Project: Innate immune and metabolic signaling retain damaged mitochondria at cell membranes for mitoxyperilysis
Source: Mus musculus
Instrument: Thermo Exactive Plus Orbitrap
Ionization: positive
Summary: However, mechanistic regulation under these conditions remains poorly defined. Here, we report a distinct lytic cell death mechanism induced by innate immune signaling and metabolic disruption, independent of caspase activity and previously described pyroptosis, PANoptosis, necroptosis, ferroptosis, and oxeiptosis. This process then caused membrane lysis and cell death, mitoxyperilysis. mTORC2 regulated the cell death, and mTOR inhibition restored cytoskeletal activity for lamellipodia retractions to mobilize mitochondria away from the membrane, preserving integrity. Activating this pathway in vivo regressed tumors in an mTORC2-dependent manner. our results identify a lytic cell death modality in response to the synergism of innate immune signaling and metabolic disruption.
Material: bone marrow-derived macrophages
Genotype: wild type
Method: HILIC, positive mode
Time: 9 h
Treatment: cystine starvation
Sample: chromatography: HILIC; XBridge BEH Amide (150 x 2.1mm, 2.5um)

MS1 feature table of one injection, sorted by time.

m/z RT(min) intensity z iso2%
575.5020 9.39 3.7e5 - -
384.7710 9.39 3.4e5 - -
218.1206 9.39 3.1e5 - -
859.5265 9.39 2.2e5 - -
117.1385 9.43 2.3e6 1 -
115.0501 9.43 5.0e5 - -
183.0991 9.43 2.6e5 - -
89.1072 9.43 2.4e5 - -
113.0708 9.47 3.0e5 - -
579.2680 9.51 4.8e5 - -
385.2727 9.55 6.6e5 - -
96.9217 9.55 3.3e5 - -
557.2854 9.55 3.0e5 - -
131.0895 9.55 2.1e5 - -
204.1050 9.59 5.7e5 - -
533.2845 9.63 2.0e6 1 -
258.2785 9.63 1.3e6 - -
126.0661 9.63 1.1e6 - -
555.2656 9.63 7.1e5 1 -
556.3594 9.63 6.8e5 - -
146.0923 9.63 3.1e5 - -
132.0767 9.63 2.7e5 - -
276.1257 9.63 2.6e5 - -
613.2232 9.63 2.1e5 - -
305.1521 9.67 3.0e6 - -
132.1018 9.67 1.5e6 - -
350.2098 9.67 1.0e6 - -
327.1339 9.67 9.7e5 - -
174.0581 9.67 8.8e5 - -
240.2065 9.67 8.6e5 1 -
511.3024 9.67 6.3e5 - -
378.2411 9.67 4.4e5 - -
493.2917 9.67 4.3e5 - -
325.0583 9.67 3.0e5 - -
303.0765 9.67 2.3e5 - -
256.8497 9.67 2.1e5 - -
187.1439 9.71 1.7e6 1 -
166.0861 9.71 1.3e6 - -
120.0807 9.71 6.2e5 - -
384.1941 9.71 5.9e5 - -
812.5394 9.71 4.6e5 - -
407.2312 9.71 4.5e5 - -
247.1105 9.71 3.5e5 - -
394.1961 9.71 3.3e5 - -
189.1232 9.71 3.3e5 - -
420.2266 9.71 3.1e5 - -
174.0549 9.71 2.9e5 - -
337.2727 9.71 2.8e5 - -
384.1553 9.71 2.6e5 - -
224.1753 9.71 2.6e5 - -
412.2254 9.71 2.5e5 - -
339.1363 9.75 1.5e6 1 -
362.1734 9.75 6.0e5 - -
361.1182 9.75 5.9e5 - -
161.0184 9.75 4.1e5 - -
396.1577 9.75 3.6e5 - -
397.1893 9.75 3.6e5 - -
298.3095 9.75 2.5e5 - -
146.9802 9.79 1.3e6 - -
441.2157 9.79 3.1e5 - -
774.5395 9.79 2.9e5 - -
217.9855 9.79 2.8e5 - -
223.1073 9.79 2.5e5 - -
810.5981 9.79 2.5e5 - -
724.5250 9.83 9.1e5 1 -
750.5399 9.83 6.0e5 - -
311.2571 9.83 4.9e5 - -
808.5809 9.83 4.3e5 1 -
355.1312 9.83 4.0e5 - -
748.5239 9.83 3.8e5 - -
182.0811 9.83 3.4e5 - -
752.5565 9.83 3.0e5 - -
746.5070 9.83 2.8e5 - -
392.1839 9.83 2.3e5 - -
786.5977 9.87 2.2e6 1 17
104.9922 9.87 1.3e6 - -
784.5826 9.87 3.8e5 - -
115.1229 9.87 3.5e5 - -
758.5660 9.91 1.5e6 1 -
182.1902 9.91 7.7e5 - -
746.6036 9.91 6.4e5 1 -
782.5647 9.91 5.8e5 1 -
293.1901 9.91 4.1e5 2 -
125.0709 9.91 3.9e5 - -
768.5500 9.91 2.7e5 - -
728.5567 9.91 2.3e5 - -
236.0323 9.91 2.3e5 - -
259.2818 9.91 2.2e5 - -
585.3734 9.91 2.1e5 - -
732.5516 9.95 3.3e6 1 -
702.5407 9.95 7.0e5 1 -
245.1490 9.95 6.4e5 - -
144.0654 9.95 5.6e5 - -
746.5679 9.95 5.4e5 1 -
192.0687 9.95 4.5e5 - -
281.2692 9.95 4.1e5 - -
267.1308 9.95 4.0e5 - -
754.5326 9.95 3.9e5 - -
730.5360 9.95 3.6e5 - -
383.1625 9.95 3.6e5 - -
